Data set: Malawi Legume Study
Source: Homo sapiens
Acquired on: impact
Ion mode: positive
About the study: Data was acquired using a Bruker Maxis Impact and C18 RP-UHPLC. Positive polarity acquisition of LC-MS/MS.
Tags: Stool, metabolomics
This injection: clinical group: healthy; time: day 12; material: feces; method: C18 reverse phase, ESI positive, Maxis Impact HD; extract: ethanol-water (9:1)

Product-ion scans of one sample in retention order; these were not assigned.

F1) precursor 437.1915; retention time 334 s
81.068; 59 / 85.104; 59 / 90.980; 52 / 144.999; 59 / 158.051; 59 / 158.101; 66 / 210.974; 66 / 268.263; 77 / 299.259; 1000 / 303.152; 54 / 348.877; 63 / 349.096; 57 / 389.816; 61 / 398.853; 70 / 422.268; 109 / 426.523; 68 / 435.308; 79 / 437.195; 147

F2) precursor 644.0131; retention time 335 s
202.044; 120 / 211.976; 101 / 213.971; 129 / 275.036; 98 / 299.109; 101 / 315.149; 80 / 328.900; 101 / 343.092; 80 / 414.144; 89 / 526.698; 80 / 539.268; 107 / 550.167; 80 / 593.308; 110 / 596.990; 86 / 605.023; 86 / 628.338; 117 / 641.003; 135 / 644.009; 1000

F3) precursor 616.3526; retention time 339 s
243.943; 646 / 245.936; 593 / 247.935; 1000 / 267.942; 436 / 289.943; 667 / 290.927; 469 / 311.946; 473 / 313.275; 622 / 331.950; 395 / 351.963; 329 / 373.963; 362 / 391.974; 329 / 393.970; 490 / 415.977; 444 / 475.995; 695 / 477.984; 613 / 540.009; 917 / 558.017; 379

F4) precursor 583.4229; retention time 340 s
173.027; 87 / 176.094; 68 / 190.052; 82 / 208.063; 158 / 264.968; 63 / 292.249; 74 / 293.182; 148 / 306.310; 72 / 311.191; 1000 / 312.192; 213 / 329.201; 880 / 330.207; 188 / 340.935; 74 / 347.211; 635 / 348.194; 72 / 357.247; 82 / 357.282; 67 / 583.426; 981

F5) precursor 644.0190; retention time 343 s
172.945; 214 / 195.961; 114 / 213.975; 114 / 254.930; 88 / 317.066; 104 / 515.474; 107 / 525.048; 110 / 539.129; 91 / 539.272; 169 / 541.288; 104 / 557.298; 347 / 595.295; 91 / 612.557; 182 / 616.316; 101 / 629.327; 130 / 640.860; 91 / 641.012; 104 / 644.013; 1000

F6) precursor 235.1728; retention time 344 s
170.950; 64 / 177.014; 67 / 179.113; 119 / 187.999; 70 / 192.122; 58 / 213.021; 119 / 219.144; 67 / 233.201; 54 / 235.171; 1000

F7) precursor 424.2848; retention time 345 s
126.083; 79 / 220.935; 82 / 240.972; 165 / 252.267; 210 / 262.931; 76 / 287.061; 96 / 322.132; 93 / 325.162; 107 / 331.219; 161 / 332.895; 79 / 353.187; 89 / 388.278; 141 / 389.089; 76 / 408.311; 103 / 415.260; 79 / 419.186; 89 / 422.321; 158 / 424.288; 1000

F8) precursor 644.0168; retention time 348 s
172.945; 130 / 177.960; 96 / 190.955; 98 / 317.060; 107 / 328.071; 68 / 493.310; 85 / 539.274; 117 / 540.269; 68 / 557.280; 207 / 559.262; 83 / 560.283; 94 / 565.984; 75 / 578.436; 75 / 593.283; 66 / 598.226; 75 / 598.310; 273 / 639.978; 81 / 644.015; 1000

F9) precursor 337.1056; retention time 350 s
208.122; 52 / 211.032; 71 / 248.175; 50 / 250.189; 41 / 250.927; 39 / 266.175; 46 / 281.920; 43 / 305.078; 100 / 308.028; 41 / 313.199; 39 / 320.173; 52 / 323.308; 39 / 331.215; 73 / 335.191; 80 / 335.228; 55 / 337.106; 1000

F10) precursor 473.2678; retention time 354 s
98.909; 109 / 125.059; 180 / 137.004; 112 / 145.102; 105 / 164.012; 165 / 194.988; 172 / 204.115; 109 / 226.020; 101 / 313.275; 678 / 342.675; 127 / 363.169; 109 / 415.222; 292 / 418.013; 116 / 431.824; 105 / 433.131; 165 / 433.235; 1000 / 434.236; 412 / 450.197; 127

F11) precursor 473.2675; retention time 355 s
97.028; 107 / 143.095; 117 / 224.968; 121 / 228.984; 94 / 246.983; 107 / 269.098; 117 / 294.951; 104 / 307.330; 94 / 313.268; 376 / 315.944; 111 / 406.327; 107 / 415.221; 158 / 429.818; 97 / 433.237; 1000 / 434.238; 181 / 449.231; 111 / 452.262; 91 / 467.202; 124

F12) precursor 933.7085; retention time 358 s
243.094; 50 / 261.103; 80 / 319.196; 89 / 337.206; 481 / 338.211; 81 / 343.223; 71 / 355.217; 994 / 356.221; 209 / 357.222; 31 / 373.228; 76 / 635.456; 1000 / 636.460; 380 / 637.463; 115

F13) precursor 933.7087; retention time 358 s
243.091; 39 / 261.102; 72 / 319.196; 77 / 337.206; 466 / 338.210; 92 / 343.223; 80 / 355.216; 910 / 356.220; 192 / 357.222; 28 / 373.227; 84 / 635.457; 1000 / 636.459; 382 / 637.461; 83

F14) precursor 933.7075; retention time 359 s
243.092; 41 / 261.102; 36 / 319.195; 45 / 337.205; 272 / 338.210; 68 / 343.224; 52 / 355.217; 703 / 356.219; 103 / 373.226; 56 / 635.456; 1000 / 636.459; 432 / 637.463; 86

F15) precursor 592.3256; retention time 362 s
180.106; 392 / 226.113; 49 / 273.162; 140 / 283.017; 68 / 299.141; 224 / 300.143; 144 / 301.156; 1000 / 301.202; 49 / 302.151; 200 / 303.173; 510 / 304.173; 102 / 312.819; 61 / 337.206; 60 / 343.163; 110 / 352.095; 58 / 364.194; 49 / 408.162; 54 / 457.234; 53

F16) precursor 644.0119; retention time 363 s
155.017; 167 / 167.119; 92 / 208.010; 89 / 265.005; 108 / 317.067; 213 / 331.130; 85 / 343.231; 121 / 348.651; 92 / 353.682; 108 / 413.461; 134 / 419.117; 92 / 471.270; 108 / 551.180; 131 / 558.275; 85 / 583.393; 92 / 595.049; 118 / 629.321; 144 / 644.013; 1000

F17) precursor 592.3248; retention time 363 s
124.085; 70 / 180.105; 511 / 181.106; 160 / 258.142; 64 / 273.162; 179 / 299.134; 104 / 300.145; 65 / 301.099; 93 / 301.156; 1000 / 302.162; 140 / 303.169; 277 / 304.175; 129 / 464.209; 67 / 464.449; 64 / 466.234; 142 / 467.236; 64 / 504.103; 70 / 590.305; 67

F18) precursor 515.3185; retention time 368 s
95.093; 92 / 104.112; 195 / 110.077; 76 / 131.004; 81 / 186.143; 81 / 205.092; 89 / 266.018; 86 / 297.805; 92 / 371.253; 92 / 433.193; 84 / 441.975; 76 / 459.224; 124 / 459.255; 432 / 476.257; 124 / 494.246; 76 / 513.301; 103 / 513.475; 86 / 515.318; 1000

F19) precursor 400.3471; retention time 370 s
85.033; 1000 / 85.066; 179 / 86.033; 185 / 101.105; 222 / 115.961; 339 / 125.128; 154 / 135.121; 167 / 144.106; 167 / 154.941; 173 / 183.954; 216 / 207.105; 154 / 225.015; 160 / 316.945; 173 / 329.972; 154 / 334.936; 179 / 370.250; 191 / 377.001; 179 / 398.319; 216

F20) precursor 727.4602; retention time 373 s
136.933; 75 / 149.137; 95 / 203.982; 72 / 234.925; 57 / 258.874; 67 / 315.382; 85 / 343.112; 82 / 359.251; 62 / 405.304; 75 / 449.192; 60 / 515.777; 60 / 542.490; 62 / 593.087; 62 / 641.356; 102 / 665.878; 60 / 666.493; 102 / 697.730; 77 / 727.462; 1000

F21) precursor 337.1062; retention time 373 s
81.073; 58 / 132.965; 104 / 133.103; 61 / 140.117; 70 / 175.150; 55 / 184.070; 67 / 185.132; 55 / 200.954; 76 / 206.190; 64 / 232.936; 58 / 236.127; 91 / 258.102; 67 / 261.918; 70 / 286.690; 52 / 287.199; 107 / 291.898; 61 / 335.262; 55 / 337.106; 1000

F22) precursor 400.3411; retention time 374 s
81.067; 111 / 85.034; 521 / 115.966; 130 / 118.090; 127 / 133.967; 93 / 169.058; 74 / 203.186; 85 / 283.263; 159 / 313.065; 74 / 313.279; 156 / 337.208; 79 / 341.270; 153 / 355.245; 93 / 359.309; 79 / 376.996; 111 / 382.326; 153 / 398.331; 241 / 400.338; 1000

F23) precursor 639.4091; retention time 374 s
104.107; 39 / 145.109; 34 / 187.145; 35 / 201.003; 43 / 258.854; 42 / 259.126; 40 / 368.340; 44 / 479.251; 38 / 496.441; 39 / 522.766; 39 / 535.258; 37 / 542.015; 31 / 553.295; 127 / 582.980; 35 / 596.787; 29 / 602.472; 44 / 637.298; 32 / 639.410; 1000

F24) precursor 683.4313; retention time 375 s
140.086; 31 / 170.094; 26 / 175.002; 28 / 200.117; 37 / 287.156; 43 / 372.233; 33 / 398.191; 34 / 445.298; 27 / 451.171; 35 / 505.466; 36 / 517.015; 32 / 539.548; 30 / 547.325; 35 / 552.788; 35 / 597.326; 87 / 626.051; 33 / 656.700; 36 / 683.434; 1000

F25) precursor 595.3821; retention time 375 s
116.079; 59 / 136.080; 50 / 140.989; 50 / 158.082; 50 / 180.104; 77 / 232.972; 59 / 240.925; 57 / 271.151; 53 / 283.009; 50 / 337.097; 51 / 343.161; 64 / 398.235; 68 / 435.169; 53 / 482.943; 72 / 495.316; 57 / 509.271; 103 / 575.060; 55 / 595.383; 1000

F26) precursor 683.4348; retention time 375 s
117.087; 29 / 131.112; 23 / 157.009; 24 / 303.190; 20 / 341.857; 28 / 352.083; 28 / 356.078; 28 / 358.090; 24 / 379.823; 22 / 473.676; 30 / 597.322; 28 / 599.321; 21 / 638.752; 26 / 645.795; 23 / 647.715; 21 / 680.068; 20 / 680.477; 20 / 683.434; 1000

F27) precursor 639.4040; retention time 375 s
77.877; 31 / 177.131; 28 / 208.148; 29 / 216.083; 23 / 228.139; 24 / 243.119; 29 / 266.279; 29 / 287.147; 29 / 303.195; 29 / 337.102; 27 / 463.165; 31 / 513.275; 27 / 544.484; 33 / 553.308; 49 / 559.172; 29 / 597.031; 27 / 620.756; 32 / 639.409; 1000

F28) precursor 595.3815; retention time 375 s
104.114; 56 / 118.931; 25 / 158.927; 51 / 243.124; 56 / 271.989; 32 / 301.163; 29 / 302.166; 46 / 303.177; 35 / 304.176; 32 / 331.177; 41 / 349.944; 31 / 353.236; 30 / 494.726; 30 / 509.271; 71 / 510.276; 26 / 592.304; 26 / 592.410; 46 / 595.379; 1000

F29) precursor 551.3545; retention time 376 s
136.937; 47 / 165.149; 47 / 200.154; 47 / 214.120; 49 / 233.146; 52 / 280.093; 66 / 298.003; 56 / 362.022; 54 / 377.227; 81 / 381.249; 45 / 389.140; 52 / 465.247; 82 / 480.161; 51 / 491.098; 47 / 534.338; 49 / 536.367; 47 / 537.343; 49 / 551.351; 1000

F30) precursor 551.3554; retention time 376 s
156.083; 30 / 161.971; 18 / 165.082; 22 / 171.049; 26 / 186.088; 26 / 254.201; 21 / 293.241; 22 / 342.204; 21 / 359.345; 27 / 389.031; 20 / 405.764; 20 / 409.095; 23 / 433.141; 23 / 465.249; 63 / 514.514; 23 / 548.294; 29 / 549.679; 26 / 551.356; 1000

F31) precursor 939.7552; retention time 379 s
321.212; 99 / 339.222; 400 / 340.225; 67 / 345.239; 147 / 357.232; 439 / 358.236; 92 / 375.243; 203 / 376.245; 31 / 639.488; 1000 / 640.491; 388 / 641.494; 87

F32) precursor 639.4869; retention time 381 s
321.211; 142 / 322.214; 20 / 339.222; 621 / 340.226; 100 / 341.235; 23 / 344.241; 15 / 357.231; 619 / 358.236; 127 / 359.234; 28 / 362.239; 14 / 375.241; 352 / 376.245; 52 / 377.243; 19 / 398.261; 14 / 637.424; 13 / 639.488; 1000

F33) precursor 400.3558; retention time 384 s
85.033; 1000 / 101.103; 183 / 132.105; 152 / 174.993; 152 / 283.264; 207 / 311.312; 238 / 318.703; 226 / 339.178; 152 / 339.228; 214 / 341.268; 171 / 342.128; 159 / 357.006; 366 / 357.232; 360 / 366.992; 207 / 375.263; 183 / 377.007; 317 / 387.007; 268 / 398.331; 232

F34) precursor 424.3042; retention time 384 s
85.035; 733 / 144.072; 333 / 167.921; 250 / 264.271; 300 / 279.001; 217 / 282.179; 250 / 297.109; 225 / 325.209; 208 / 339.218; 225 / 357.228; 1000 / 358.228; 250 / 361.225; 208 / 371.162; 208 / 373.217; 275 / 375.243; 275 / 378.240; 208 / 406.292; 458 / 422.381; 233

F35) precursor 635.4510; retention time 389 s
231.090; 27 / 321.260; 65 / 329.238; 26 / 335.337; 26 / 337.105; 92 / 337.204; 155 / 338.202; 52 / 343.218; 27 / 355.216; 1000 / 356.219; 185 / 357.227; 33 / 373.225; 762 / 374.231; 176 / 375.226; 37 / 378.226; 50 / 534.188; 30 / 627.803; 26 / 635.456; 794

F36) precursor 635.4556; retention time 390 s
321.242; 94 / 337.103; 131 / 337.204; 232 / 338.214; 48 / 355.216; 1000 / 356.220; 277 / 357.213; 38 / 359.210; 21 / 373.226; 703 / 374.229; 131 / 378.241; 27 / 396.240; 32 / 635.456; 667

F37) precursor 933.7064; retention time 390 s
337.204; 107 / 338.210; 32 / 343.223; 236 / 355.216; 411 / 356.219; 97 / 373.226; 282 / 374.230; 70 / 635.456; 1000 / 636.460; 398 / 637.462; 82

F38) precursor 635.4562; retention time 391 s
94.050; 36 / 139.050; 38 / 195.067; 34 / 321.240; 248 / 322.240; 39 / 337.111; 47 / 337.206; 115 / 338.090; 34 / 339.230; 60 / 355.217; 1000 / 355.660; 52 / 356.221; 168 / 357.213; 34 / 373.227; 708 / 374.231; 129 / 375.253; 36 / 616.996; 38 / 635.455; 771

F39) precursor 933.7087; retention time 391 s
215.097; 40 / 337.205; 74 / 343.226; 277 / 355.215; 501 / 356.221; 196 / 367.073; 38 / 373.228; 316 / 374.228; 39 / 635.385; 65 / 635.454; 1000 / 636.464; 500 / 637.459; 56 / 638.461; 54 / 639.467; 44 / 657.446; 44 / 740.714; 46 / 889.130; 38 / 916.418; 38

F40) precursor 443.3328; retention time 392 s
107.089; 86 / 139.007; 96 / 149.966; 86 / 155.017; 292 / 157.073; 79 / 166.099; 79 / 260.922; 86 / 282.080; 146 / 326.896; 79 / 386.079; 93 / 407.029; 79 / 407.681; 86 / 422.310; 103 / 423.344; 76 / 425.310; 76 / 441.210; 83 / 441.369; 156 / 443.335; 1000

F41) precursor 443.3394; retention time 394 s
108.094; 574 / 155.017; 702 / 179.925; 638 / 186.836; 638 / 229.031; 532 / 238.897; 596 / 262.076; 532 / 296.171; 574 / 339.037; 702 / 382.368; 532 / 390.327; 617 / 401.232; 915 / 407.132; 574 / 413.213; 553 / 429.085; 617 / 435.233; 723 / 441.320; 574 / 441.373; 1000

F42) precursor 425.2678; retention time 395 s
81.074; 86 / 85.031; 116 / 184.060; 68 / 191.093; 73 / 193.161; 70 / 221.125; 78 / 247.200; 70 / 283.214; 70 / 299.297; 89 / 343.210; 100 / 357.239; 114 / 372.270; 89 / 389.095; 86 / 393.187; 81 / 407.327; 73 / 423.162; 70 / 423.349; 76 / 425.265; 1000

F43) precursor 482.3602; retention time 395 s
104.112; 304 / 105.114; 138 / 154.935; 92 / 184.078; 264 / 198.064; 89 / 310.314; 218 / 313.294; 101 / 339.280; 86 / 341.306; 439 / 342.319; 156 / 367.195; 147 / 411.215; 101 / 422.267; 110 / 443.514; 98 / 464.315; 117 / 479.316; 129 / 480.347; 110 / 482.355; 1000

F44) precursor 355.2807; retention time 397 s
85.051; 393 / 102.041; 357 / 120.084; 411 / 123.118; 482 / 126.971; 304 / 147.118; 429 / 222.020; 357 / 234.918; 411 / 243.146; 411 / 245.231; 357 / 253.148; 589 / 311.026; 447 / 327.171; 322 / 331.292; 1000 / 332.292; 375 / 333.298; 357 / 335.345; 357 / 349.309; 322

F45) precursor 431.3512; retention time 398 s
87.032; 71 / 97.093; 73 / 101.073; 66 / 151.050; 71 / 151.078; 1000 / 166.094; 62 / 192.108; 95 / 221.118; 183 / 231.132; 77 / 291.271; 82 / 317.196; 66 / 337.204; 132 / 346.834; 64 / 409.821; 66 / 413.345; 130 / 419.229; 73 / 429.199; 60 / 431.357; 830

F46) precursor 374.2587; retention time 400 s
80.078; 35 / 81.074; 70 / 109.103; 52 / 112.034; 76 / 131.003; 71 / 149.014; 119 / 167.024; 59 / 175.154; 45 / 197.121; 148 / 206.127; 70 / 243.145; 113 / 245.229; 52 / 263.237; 51 / 299.171; 36 / 337.206; 287 / 339.208; 71 / 356.218; 37 / 374.260; 1000

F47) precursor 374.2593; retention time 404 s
95.091; 52 / 112.033; 43 / 131.003; 50 / 149.014; 127 / 163.152; 48 / 167.023; 73 / 197.124; 79 / 243.149; 68 / 245.235; 69 / 263.246; 94 / 319.192; 106 / 337.209; 493 / 338.207; 48 / 338.278; 50 / 345.387; 44 / 355.214; 104 / 367.865; 48 / 374.261; 1000

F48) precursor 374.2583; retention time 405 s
81.077; 40 / 95.090; 31 / 109.104; 45 / 123.124; 35 / 131.004; 68 / 149.015; 100 / 167.026; 40 / 197.124; 81 / 206.128; 57 / 243.136; 25 / 263.236; 65 / 319.195; 84 / 320.193; 37 / 337.208; 376 / 338.205; 61 / 339.213; 27 / 355.220; 48 / 374.259; 1000

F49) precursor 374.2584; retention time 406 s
149.013; 55 / 149.134; 47 / 167.020; 40 / 175.153; 43 / 197.122; 74 / 206.126; 42 / 209.081; 53 / 243.140; 46 / 245.235; 43 / 252.159; 62 / 263.242; 40 / 297.994; 46 / 319.196; 109 / 337.211; 178 / 337.275; 59 / 355.221; 80 / 372.320; 50 / 374.258; 1000

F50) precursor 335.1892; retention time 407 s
86.102; 647 / 131.004; 676 / 134.999; 500 / 152.889; 1000 / 169.005; 824 / 181.019; 706 / 189.004; 559 / 190.974; 970 / 190.997; 676 / 194.158; 500 / 209.040; 765 / 214.102; 559 / 221.077; 647 / 233.063; 559 / 267.089; 824 / 310.079; 882 / 319.276; 500 / 335.185; 588

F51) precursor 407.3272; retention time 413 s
135.101; 63 / 147.093; 94 / 174.082; 46 / 184.076; 105 / 264.270; 86 / 298.957; 52 / 313.262; 66 / 333.330; 71 / 343.317; 339 / 344.314; 113 / 347.302; 91 / 350.240; 47 / 371.309; 209 / 389.321; 160 / 390.314; 154 / 405.241; 44 / 405.316; 78 / 407.325; 1000

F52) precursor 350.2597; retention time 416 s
85.105; 47 / 112.032; 331 / 114.989; 31 / 121.037; 119 / 131.002; 31 / 135.005; 30 / 149.018; 171 / 163.080; 38 / 167.024; 90 / 218.102; 43 / 223.050; 122 / 231.148; 287 / 233.145; 31 / 239.239; 74 / 313.211; 123 / 314.211; 64 / 331.212; 163 / 350.258; 1000

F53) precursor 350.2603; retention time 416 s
83.089; 45 / 85.103; 39 / 95.090; 32 / 109.108; 60 / 112.032; 535 / 113.029; 28 / 131.005; 117 / 149.016; 138 / 223.051; 222 / 231.145; 517 / 239.245; 64 / 295.232; 26 / 313.211; 102 / 313.274; 71 / 314.289; 32 / 331.218; 220 / 332.231; 43 / 350.258; 1000

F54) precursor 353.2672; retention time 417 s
81.074; 24 / 82.078; 33 / 85.103; 23 / 107.056; 24 / 112.031; 29 / 136.124; 24 / 149.135; 29 / 202.124; 27 / 232.150; 35 / 264.253; 27 / 275.271; 26 / 289.201; 29 / 314.215; 58 / 332.233; 42 / 336.658; 27 / 351.258; 104 / 351.761; 41 / 353.265; 1000

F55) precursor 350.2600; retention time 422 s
74.934; 52 / 85.106; 59 / 112.036; 43 / 131.006; 119 / 137.135; 48 / 147.097; 46 / 149.014; 107 / 223.049; 59 / 231.147; 81 / 240.250; 83 / 297.957; 42 / 313.208; 220 / 313.271; 169 / 313.299; 57 / 314.208; 110 / 331.215; 191 / 332.220; 67 / 350.259; 1000

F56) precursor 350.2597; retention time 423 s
112.018; 39 / 112.034; 103 / 131.002; 74 / 149.015; 94 / 187.206; 46 / 223.054; 102 / 231.148; 31 / 233.149; 33 / 239.237; 87 / 274.176; 42 / 295.173; 34 / 313.212; 178 / 313.274; 96 / 314.210; 49 / 316.255; 36 / 331.214; 295 / 332.228; 41 / 350.259; 1000

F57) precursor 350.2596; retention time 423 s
107.070; 46 / 112.033; 75 / 149.015; 97 / 151.099; 43 / 167.028; 43 / 223.047; 41 / 239.239; 43 / 240.147; 109 / 240.241; 150 / 313.206; 121 / 313.282; 87 / 314.210; 44 / 314.279; 89 / 329.008; 39 / 330.243; 56 / 331.221; 205 / 331.291; 92 / 350.258; 1000

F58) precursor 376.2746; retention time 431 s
81.074; 162 / 121.068; 581 / 123.122; 168 / 149.018; 234 / 149.136; 162 / 187.045; 198 / 203.144; 186 / 208.051; 210 / 265.255; 192 / 280.040; 174 / 295.117; 174 / 314.702; 174 / 339.223; 473 / 339.291; 389 / 340.238; 204 / 353.184; 198 / 357.227; 335 / 376.274; 1000

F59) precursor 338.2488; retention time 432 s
80.968; 436 / 81.076; 692 / 83.086; 743 / 95.095; 948 / 100.976; 462 / 109.103; 692 / 171.031; 436 / 174.995; 692 / 175.994; 538 / 178.051; 462 / 195.184; 615 / 208.216; 667 / 212.111; 1000 / 235.128; 462 / 276.157; 641 / 293.104; 641 / 297.199; 795 / 321.107; 692

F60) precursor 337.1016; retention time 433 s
128.990; 66 / 138.080; 59 / 140.063; 61 / 167.004; 64 / 184.082; 79 / 191.009; 53 / 195.023; 59 / 196.989; 64 / 202.990; 53 / 236.236; 59 / 301.209; 64 / 308.892; 66 / 310.900; 56 / 321.220; 76 / 333.300; 97 / 334.152; 56 / 335.212; 74 / 337.106; 1000

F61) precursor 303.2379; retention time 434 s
81.073; 440 / 107.074; 320 / 111.005; 760 / 113.107; 540 / 207.129; 720 / 216.923; 540 / 223.105; 320 / 241.237; 520 / 250.180; 580 / 259.122; 1000 / 286.281; 540 / 290.315; 320

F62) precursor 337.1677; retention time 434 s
81.076; 250 / 123.040; 235 / 153.001; 338 / 153.020; 294 / 169.022; 441 / 172.992; 412 / 174.991; 485 / 176.996; 294 / 179.974; 338 / 189.007; 662 / 195.121; 250 / 202.217; 412 / 267.092; 265 / 292.277; 294 / 303.059; 412 / 320.210; 265 / 335.322; 265 / 337.167; 1000

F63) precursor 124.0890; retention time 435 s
84.949; 45 / 84.962; 40 / 97.034; 32 / 115.966; 56 / 116.971; 35 / 124.090; 1000

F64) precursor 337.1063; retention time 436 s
80.978; 103 / 81.075; 82 / 161.150; 112 / 185.080; 59 / 197.911; 82 / 208.206; 94 / 218.051; 59 / 241.078; 71 / 269.149; 53 / 294.143; 65 / 306.285; 82 / 318.167; 56 / 335.279; 68 / 337.109; 1000

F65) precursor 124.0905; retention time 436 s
103.526; 67 / 113.967; 52 / 124.090; 1000

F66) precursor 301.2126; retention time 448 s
96.092; 9 / 97.070; 8 / 103.078; 8 / 104.081; 11 / 109.098; 12 / 126.143; 11 / 191.166; 9 / 207.231; 8 / 239.239; 8 / 240.213; 14 / 240.241; 38 / 257.249; 31 / 258.254; 163 / 259.258; 27 / 260.262; 10 / 275.265; 13 / 276.260; 53 / 301.213; 1000

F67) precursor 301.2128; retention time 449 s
79.062; 14 / 84.092; 12 / 85.105; 23 / 95.093; 13 / 97.103; 31 / 98.106; 15 / 111.111; 14 / 138.094; 17 / 198.085; 13 / 216.089; 17 / 239.246; 21 / 240.247; 57 / 257.251; 15 / 258.253; 223 / 259.257; 64 / 276.263; 90 / 277.267; 14 / 301.212; 1000

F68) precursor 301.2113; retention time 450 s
82.043; 41 / 82.951; 44 / 85.109; 36 / 95.089; 50 / 97.108; 46 / 104.088; 62 / 135.103; 50 / 157.129; 50 / 180.047; 41 / 240.247; 80 / 257.224; 46 / 258.250; 192 / 259.080; 50 / 259.259; 43 / 260.260; 55 / 276.272; 52 / 299.283; 37 / 301.214; 1000

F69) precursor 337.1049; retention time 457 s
163.895; 59 / 179.034; 43 / 184.064; 70 / 189.001; 90 / 214.877; 77 / 218.005; 38 / 235.135; 56 / 273.880; 50 / 304.995; 56 / 308.906; 59 / 323.081; 45 / 335.151; 41 / 335.182; 50 / 335.219; 79 / 337.104; 1000

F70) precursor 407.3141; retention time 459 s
116.078; 45 / 118.087; 35 / 119.088; 34 / 177.138; 45 / 184.075; 35 / 191.067; 47 / 321.115; 63 / 335.167; 34 / 338.783; 55 / 339.222; 65 / 349.238; 34 / 357.180; 39 / 360.322; 89 / 362.250; 37 / 373.184; 32 / 375.201; 45 / 387.263; 39 / 407.311; 1000

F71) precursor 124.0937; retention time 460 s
123.095; 151 / 124.041; 64 / 124.090; 1000

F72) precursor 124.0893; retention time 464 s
84.050; 39 / 86.906; 122 / 107.064; 49 / 124.090; 1000

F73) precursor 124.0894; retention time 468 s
83.066; 53 / 115.973; 80 / 124.091; 1000

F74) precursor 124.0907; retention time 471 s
123.094; 80 / 123.962; 66 / 124.067; 40 / 124.090; 1000
